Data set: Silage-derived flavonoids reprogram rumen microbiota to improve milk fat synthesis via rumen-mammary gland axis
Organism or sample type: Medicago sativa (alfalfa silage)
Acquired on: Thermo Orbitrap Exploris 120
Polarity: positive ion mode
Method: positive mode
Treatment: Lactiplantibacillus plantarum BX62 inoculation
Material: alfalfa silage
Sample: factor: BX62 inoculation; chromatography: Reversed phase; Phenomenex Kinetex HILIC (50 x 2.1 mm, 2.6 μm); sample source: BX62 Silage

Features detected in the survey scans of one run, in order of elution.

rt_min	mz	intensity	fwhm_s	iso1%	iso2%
4.23	344.2783	1.5e6	4	-	-
4.23	474.3068	1.4e6	9	35	-
4.24	457.3673	9.4e6	4	33	-
4.24	441.3726	9.0e6	11	31	-
4.24	347.2554	6.9e6	4	20	-
4.24	286.3101	5.6e6	4	19	-
4.24	635.4148	5.0e6	9	-	-
4.24	627.2809	4.7e6	3	45	-
4.24	444.4044	4.4e6	5	-	-
4.24	347.2191	4.1e6	4	24	-
4.24	372.2739	3.7e6	8	24	-
4.24	201.1482	2.4e6	4	-	-
4.24	327.2165	2.4e6	4	-	-
4.24	365.1722	2.2e6	4	-	-
4.24	444.2962	2.1e6	3	27	-
4.24	412.3053	1.4e6	8	-	-
4.24	241.1795	5.1e6	5	17	-
4.24	935.4967	3.0e6	4	57	-
4.24	515.3706	2.7e6	6	32	-
4.24	397.2349	2.1e6	6	-	-
4.24	407.2401	2.0e6	10	-	-
4.24	324.2614	1.8e6	4	-	-
4.24	941.5103	1.7e6	3	59	-
4.24	913.5147	1.5e6	5	59	-
4.24	663.3723	1.4e6	4	45	-
4.24	641.2604	1.3e6	4	38	-
4.25	376.3054	5.6e6	3	22	-
4.25	251.2002	2.1e6	4	-	-
4.25	605.4409	2.1e6	9	38	-
4.25	645.3630	1.5e6	4	44	-
4.25	351.2521	5.8e6	6	18	-
4.25	323.2212	5.5e6	3	22	-
4.25	617.4030	4.5e6	9	35	-
4.25	781.4728	3.7e6	9	47	13
4.25	599.3922	3.6e6	10	41	-
4.25	469.3310	1.8e6	4	-	-
4.25	685.3554	1.8e6	4	36	-
4.25	243.2104	1.7e6	3	-	-
4.25	445.4080	1.5e6	4	-	-
4.26	349.2351	6.6e6	6	21	-
4.26	261.2209	5.4e6	3	19	-
4.26	353.2085	4.3e6	3	20	-
4.26	289.2522	3.5e6	5	23	-
4.26	273.1846	3.3e6	15	20	-
4.26	389.2296	2.6e6	5	23	-
4.26	636.4178	1.8e6	9	-	-
4.26	373.1982	1.5e6	3	-	-
4.27	244.2267	4.4e6	3	-	-
4.27	225.1846	2.1e6	3	-	-
4.27	223.1689	1.6e6	6	-	-
4.27	95.0853	1.4e6	4	-	-
4.27	265.1776	1.3e6	3	-	-
4.27	402.3211	2.6e6	6	25	-
4.27	179.1427	2.1e6	4	-	-
4.27	243.1950	1.9e6	3	-	-
4.27	457.3319	1.3e6	4	-	-
4.28	253.2158	3.1e6	3	-	-
4.28	327.2527	2.6e6	4	-	-
4.28	357.2633	2.4e6	6	-	-
4.28	235.2053	2.2e6	3	-	-
4.28	416.3004	2.1e6	4	-	-
4.28	360.3105	2.0e6	3	-	-
4.28	235.1689	8.5e6	3	-	-
4.28	281.2107	8.3e6	3	22	14
4.28	303.2315	8.1e6	7	21	-
4.28	281.2471	6.8e6	4	18	-
4.28	267.1563	2.6e6	3	-	-
4.28	217.1584	1.9e6	5	-	-
4.28	523.2889	1.4e6	6	-	-
4.28	217.1947	1.4e6	4	-	-
4.29	263.2366	5.9e6	4	19	-
4.29	797.4676	4.9e6	8	52	-
4.29	301.2158	2.4e6	4	22	-
4.29	104.8372	2.0e6	7	-	-
4.29	245.1744	1.9e6	3	-	-
4.29	351.2877	1.3e6	7	-	-
4.30	277.1794	9.2e6	3	20	-
4.30	295.1902	5.8e6	3	20	-
4.30	293.2835	3.2e6	4	21	-
4.30	407.3264	1.9e6	3	-	-
4.30	245.2256	1.4e6	4	-	-
4.30	355.2838	1.3e6	6	-	-
4.30	338.2682	8.8e6	3	22	-
4.30	345.2396	8.4e6	5	20	8
4.30	360.2506	4.1e6	3	26	-
4.30	287.2365	3.4e6	6	21	-
4.30	344.3155	2.5e6	4	24	-
4.30	333.1458	1.6e6	3	-	-
4.30	647.4526	1.5e6	4	-	-
4.30	438.3312	1.3e6	3	-	-
4.31	359.2190	9.3e6	5	20	8
4.31	305.2472	7.5e6	11	25	-
4.31	263.2002	7.3e6	5	20	-
4.31	311.2578	4.5e6	6	17	-
4.31	326.2320	4.0e6	3	23	-
4.31	357.2033	3.3e6	3	22	-
4.31	347.1615	3.3e6	3	23	-
4.31	643.4178	2.1e6	3	46	-
4.32	359.2789	5.4e6	4	18	-
4.32	293.2470	3.3e6	4	17	-
4.32	404.2783	2.3e6	3	23	-
4.32	352.2466	2.2e6	3	30	-
4.32	422.2892	2.2e6	9	29	-
4.32	312.3258	2.1e6	7	-	-
4.32	377.2662	1.4e6	4	-	-
4.32	291.1565	1.4e6	3	-	-
4.32	493.2803	4.8e6	3	30	-
4.32	362.2665	3.2e6	4	23	-
4.32	515.2624	2.7e6	3	32	-
4.32	455.2403	1.5e6	3	-	-
4.32	450.2849	1.3e6	3	-	-
4.33	966.5108	6.2e6	10	36	-
4.33	388.3053	1.6e6	7	-	-
4.33	423.3619	5.4e6	12	33	-
4.33	435.2734	3.3e6	4	28	-
4.33	457.2559	2.7e6	3	32	-
4.33	452.3012	2.5e6	3	29	-
4.33	382.2947	2.4e6	5	24	-
4.33	440.3580	2.0e6	4	-	-
4.33	346.2585	1.8e6	3	-	-
4.33	435.2896	1.8e6	7	-	-
4.33	445.3133	1.7e6	3	-	-
4.33	417.2626	1.7e6	4	-	-
4.33	207.1377	1.5e6	4	-	-
4.33	1046.5611	1.4e6	6	-	-
4.34	195.1376	4.5e6	15	14	-
4.34	281.1722	2.3e6	3	-	-
4.34	259.1902	2.3e6	3	-	-
4.34	253.1796	2.2e6	4	-	-
4.34	255.1952	2.0e6	4	-	-
4.34	361.2949	1.8e6	4	-	-
4.34	301.2371	1.5e6	3	-	-
4.34	424.2518	1.4e6	4	-	-
4.35	294.2424	5.6e6	6	19	-
4.35	641.2969	2.6e6	3	43	-
4.35	316.2245	2.0e6	5	-	-
4.35	273.2211	1.9e6	3	-	-
4.35	424.3057	1.9e6	4	31	-
4.35	406.2947	1.3e6	5	-	-
4.35	448.3035	4.8e6	3	30	-
4.35	265.2160	3.2e6	3	15	-
4.35	446.2882	2.5e6	5	25	-
4.35	1045.5580	2.4e6	5	-	-
4.35	313.2138	1.5e6	3	-	-
4.36	318.2401	7.9e6	4	17	-
4.36	425.3778	7.3e6	3	31	-
4.36	393.2610	4.3e6	11	32	-
4.36	370.3313	3.5e6	5	27	-
4.36	379.2243	1.3e6	5	-	-
4.37	215.1639	6.5e6	3	14	-
4.37	358.2950	5.5e6	5	23	-
4.37	393.3116	2.0e6	3	-	-
4.37	458.3123	5.4e6	3	24	-
4.37	325.2374	3.0e6	7	-	-
4.37	249.2210	2.3e6	3	-	-
4.37	384.3107	2.1e6	4	-	-
4.37	423.2721	1.8e6	9	-	-
4.38	625.2657	3.7e6	4	-	-
4.38	373.2524	1.8e6	3	32	-
4.38	211.1326	1.6e6	3	-	-
4.38	313.1773	1.6e6	4	-	-
4.38	661.4269	1.4e6	10	42	-
4.38	440.2794	1.3e6	6	-	-
4.38	323.2215	8.1e6	3	20	-
4.38	363.2141	7.3e6	3	21	-
4.38	334.2363	2.8e6	4	26	-
4.38	391.2629	2.3e6	6	22	-
4.38	341.2323	1.9e6	3	-	-
4.38	358.2577	1.8e6	3	29	-
4.38	655.3122	1.7e6	3	41	-
4.38	267.2679	1.4e6	4	-	-
4.40	313.2372	8.3e6	3	20	-
4.40	421.2559	6.8e6	6	25	-
4.40	285.2058	1.4e6	3	-	-
4.40	386.2900	1.2e6	4	-	-
4.40	327.2318	5.6e6	3	21	-
4.40	326.2316	2.5e6	3	-	-
4.42	289.2160	9.2e6	3	15	-
4.42	235.1690	7.3e6	5	19	-
4.42	416.2899	5.8e6	3	25	-
4.42	249.1847	4.2e6	3	18	-
4.42	76.0392	2.9e6	3	-	-
4.42	368.2785	2.4e6	5	25	-
4.42	355.2247	1.8e6	3	-	-
4.42	378.2627	1.4e6	6	-	-
4.42	480.2720	1.4e6	5	-	-
4.42	458.2902	1.4e6	6	-	-
4.42	299.2578	9.5e6	3	22	-
4.42	267.1953	3.9e6	5	20	-
4.42	363.1929	3.4e6	3	17	-
4.42	370.2950	3.2e6	4	27	-
4.42	245.2262	2.8e6	3	20	-
4.42	551.2650	1.8e6	3	42	-
4.42	251.2004	1.7e6	4	-	-
4.43	290.2110	2.9e6	7	-	-
4.43	457.3677	2.1e6	4	36	-
4.43	455.2766	1.8e6	4	32	-
4.43	163.1227	1.5e6	97	-	-
4.43	460.3061	1.5e6	4	-	-
4.43	383.2772	3.7e6	3	20	-
4.43	631.4567	1.6e6	2	-	-
4.44	257.1897	8.1e6	5	24	17
4.44	375.2140	7.2e6	4	23	-
4.44	193.1584	5.3e6	3	13	-
4.44	327.2527	4.5e6	5	-	-
4.44	498.3998	3.4e6	3	36	-
4.44	209.1533	3.2e6	5	-	-
4.44	446.4201	3.2e6	4	32	-
4.44	625.4076	2.9e6	3	37	-
4.44	503.3554	2.7e6	3	30	21
4.44	203.1429	2.7e6	3	-	-
4.44	328.2471	2.4e6	4	29	-
4.44	367.2824	2.3e6	4	-	-
4.44	349.1773	2.0e6	4	-	-
4.44	789.4386	1.9e6	3	47	-
4.44	428.3371	1.8e6	4	33	-
4.44	425.2888	1.5e6	6	-	-
4.44	185.1322	1.5e6	4	-	-
4.44	395.2405	1.3e6	3	-	-
4.45	441.3726	9.5e6	3	33	-
4.45	307.2629	8.2e6	4	23	-
4.45	259.2052	5.3e6	4	23	-
4.45	499.3759	5.1e6	3	32	-
4.45	309.2422	5.0e6	5	-	-
4.45	201.1636	4.1e6	4	17	-
4.45	571.4356	3.3e6	3	42	-
4.45	320.2560	2.9e6	3	-	-
4.45	291.2316	2.5e6	4	29	71
4.45	450.3200	2.2e6	4	32	-
4.45	227.1638	2.1e6	4	-	-
4.45	221.1535	1.9e6	4	-	-
4.45	247.2056	1.7e6	5	-	-
4.45	481.3728	1.5e6	3	-	-
4.45	494.4200	1.4e6	3	42	-
4.45	819.4494	8.5e6	4	47	15
4.45	373.2347	6.6e6	3	23	-
4.45	338.2685	4.7e6	4	-	-
4.45	655.2763	3.4e6	3	43	-
4.45	899.4996	1.9e6	3	43	-
4.45	281.1722	1.5e6	3	-	-
4.46	375.2503	8.9e6	4	21	-
4.46	323.2214	7.4e6	3	-	-
4.46	333.2419	6.6e6	4	19	-
4.46	345.2034	5.9e6	3	16	-
4.46	305.2105	2.2e6	3	-	-
4.46	241.1945	1.4e6	4	-	-
4.46	213.1484	1.3e6	4	-	-
4.46	626.2685	1.6e6	3	-	-
4.47	103.0864	2.6e6	2	-	-
4.47	569.4199	2.1e6	3	38	-
4.48	76.0392	2.9e6	2	-	-
4.48	74.0599	2.8e6	2	-	-
4.48	633.4937	1.7e6	3	63	-
4.49	293.2467	9.8e6	3	19	-
4.49	329.2683	9.0e6	3	20	-
4.49	311.2577	5.4e6	3	23	-
4.49	309.2241	4.7e6	8	-	-
4.49	327.2318	4.1e6	3	-	-
4.49	426.3213	2.6e6	5	33	-
4.49	448.3034	2.0e6	4	34	-
4.49	567.4031	1.5e6	7	35	-
4.50	597.3689	3.4e6	2	36	-
4.50	633.4153	2.7e6	7	42	-
4.50	611.2853	1.9e6	4	39	-
4.50	429.2610	1.5e6	4	-	-
4.50	743.4362	1.4e6	7	49	-
4.50	587.3428	9.0e6	2	36	-
4.50	209.1108	8.3e6	3	12	-
4.50	282.1777	2.9e6	3	-	-
4.50	304.1598	2.9e6	3	-	-
4.50	460.3280	2.7e6	3	28	-
4.50	171.0587	2.4e6	3	-	-
4.50	227.1214	2.4e6	3	-	-
4.50	395.2771	2.2e6	5	-	-
4.50	195.0951	2.0e6	3	-	-
4.50	328.2414	1.8e6	2	-	-
4.52	1071.5634	2.4e6	6	-	-
4.52	392.2791	2.1e6	3	30	-
4.52	314.3415	1.6e6	7	-	-
4.52	417.2787	1.9e6	10	24	-
4.52	1092.5420	1.4e6	6	-	-
4.52	923.4994	1.3e6	6	-	-
4.53	301.1408	6.2e6	3	16	-
4.53	556.4424	4.6e6	3	36	-
4.53	561.3972	3.4e6	3	31	-
4.53	99.0550	2.3e6	3	-	-
4.53	328.2484	1.3e6	2	-	-
4.53	318.2401	9.5e6	3	18	-
4.53	320.2561	7.9e6	3	17	-
4.53	263.2367	5.8e6	4	-	-
4.53	103.0864	3.6e6	2	-	-
4.53	313.2735	3.1e6	4	-	-
4.53	149.0231	3.0e6	3	-	-
4.53	539.4150	2.4e6	3	25	-
4.53	344.2776	2.3e6	4	35	-
4.53	245.2261	1.5e6	4	-	-
4.54	376.2842	6.6e6	4	23	-
4.54	341.3159	2.0e6	2	-	-
4.54	359.2790	2.0e6	4	-	-
4.54	1070.0587	1.6e6	4	-	-
4.54	416.2766	1.3e6	4	-	-
4.54	331.2840	1.3e6	4	-	-
4.54	104.1068	1.3e6	5	-	-
4.55	467.3481	4.5e6	3	26	-
4.55	347.2577	2.5e6	7	24	-
4.55	470.3478	2.5e6	4	-	-
4.55	249.1847	2.3e6	3	-	-
4.55	1091.5388	2.3e6	6	-	-
4.55	400.3056	2.2e6	7	-	-
4.55	217.1585	2.1e6	3	-	-
4.55	370.2948	1.9e6	4	-	-
4.55	295.1900	1.6e6	5	-	-
4.55	368.2780	1.6e6	3	-	-
4.55	354.2627	1.5e6	5	-	-
4.55	428.3004	1.5e6	3	-	-
4.55	258.1931	1.4e6	3	-	-
4.55	492.3160	1.3e6	4	-	-
4.55	235.1690	9.2e6	4	18	-
4.55	261.2210	8.0e6	4	16	-
4.55	377.2086	6.5e6	4	23	-
4.55	263.2004	6.2e6	4	17	-
4.55	297.2424	4.8e6	4	19	-
4.55	277.1798	2.7e6	3	-	-
4.55	271.2418	2.1e6	3	-	-
4.55	109.1009	1.6e6	4	-	-
4.55	239.1791	1.5e6	3	-	-
4.55	398.2888	1.5e6	5	-	-
4.55	440.3002	1.5e6	3	-	-
4.56	551.2651	6.3e6	3	34	-
4.56	419.2403	4.8e6	4	25	-
4.56	172.1330	2.8e6	4	-	-
4.56	442.3162	2.8e6	4	26	-
4.56	265.2160	2.7e6	4	20	-
4.56	355.2841	2.4e6	6	-	-
4.56	414.2848	1.9e6	4	-	-
4.56	243.2105	1.8e6	7	-	-
4.56	372.2741	1.8e6	7	-	-
4.56	283.2265	1.7e6	4	-	-
4.56	201.1483	1.7e6	4	-	-
4.56	350.2387	1.6e6	4	-	-
4.56	627.2810	1.4e6	3	-	-
4.56	278.1880	1.3e6	3	-	-
4.56	223.1690	1.3e6	6	-	-
4.56	377.2661	8.8e6	4	23	-
4.56	181.1220	5.3e6	10	12	-
4.56	336.2510	4.2e6	5	-	-
4.56	195.1377	2.1e6	5	-	-
4.56	380.2778	1.9e6	5	-	-
4.56	454.3162	1.7e6	3	41	-
4.56	456.3329	1.4e6	5	-	-
4.56	372.3469	1.4e6	4	-	-
4.57	364.2539	7.3e6	4	-	-
4.57	325.2371	6.3e6	4	20	-
4.57	227.1639	5.5e6	3	15	-
4.57	241.1796	4.5e6	4	14	-
4.57	259.2053	4.4e6	9	-	-
4.57	397.2944	2.4e6	7	-	-
4.57	383.2574	2.0e6	5	-	-
4.57	306.2507	1.9e6	4	-	-
4.57	658.5100	1.5e6	4	-	-
4.58	291.1952	9.2e6	3	20	-
4.58	405.2609	4.7e6	6	27	-
4.58	340.2839	3.5e6	7	25	-
4.58	653.4386	1.5e6	2	-	-
4.59	179.1427	8.7e6	3	14	-
4.59	377.2297	3.8e6	5	24	-
4.59	333.1824	3.6e6	5	26	-
4.59	611.4279	3.6e6	4	36	-
4.59	617.4221	2.6e6	9	42	-
4.59	666.5299	2.1e6	3	42	-
4.59	419.2773	1.9e6	7	-	-
4.59	612.4677	1.4e6	3	-	-
4.59	421.2561	1.3e6	6	-	-
4.59	418.3049	2.2e6	3	29	-
4.59	273.2057	1.7e6	3	-	-
4.59	470.3840	1.6e6	4	-	-
4.59	341.2109	1.3e6	3	-	-
4.60	406.2948	6.5e6	3	25	-
4.60	335.2577	4.7e6	8	18	-
4.60	385.3421	2.0e6	3	-	-
4.60	285.2057	1.9e6	4	-	-
4.60	382.2670	1.9e6	7	-	-
4.60	611.2501	1.9e6	3	39	-
4.60	428.2771	1.7e6	3	36	-
4.60	444.2780	1.6e6	5	-	-
4.61	614.4835	7.5e6	3	32	7
4.61	619.4394	4.5e6	3	35	20
4.61	622.5039	3.5e6	3	41	-
4.61	963.4914	3.4e6	5	59	-
4.61	103.0864	2.8e6	2	-	-
4.61	439.3572	2.5e6	7	30	-
4.61	670.5609	2.1e6	3	40	-
4.61	570.4210	1.5e6	3	-	-
4.61	388.3419	3.2e6	3	23	-
4.61	597.4577	2.8e6	3	40	-
4.61	557.4567	2.7e6	3	36	84
4.61	434.3108	1.4e6	3	-	-
4.61	319.2144	1.2e6	4	-	-
4.62	430.2928	4.4e6	4	28	-
4.62	388.3056	3.1e6	3	18	-
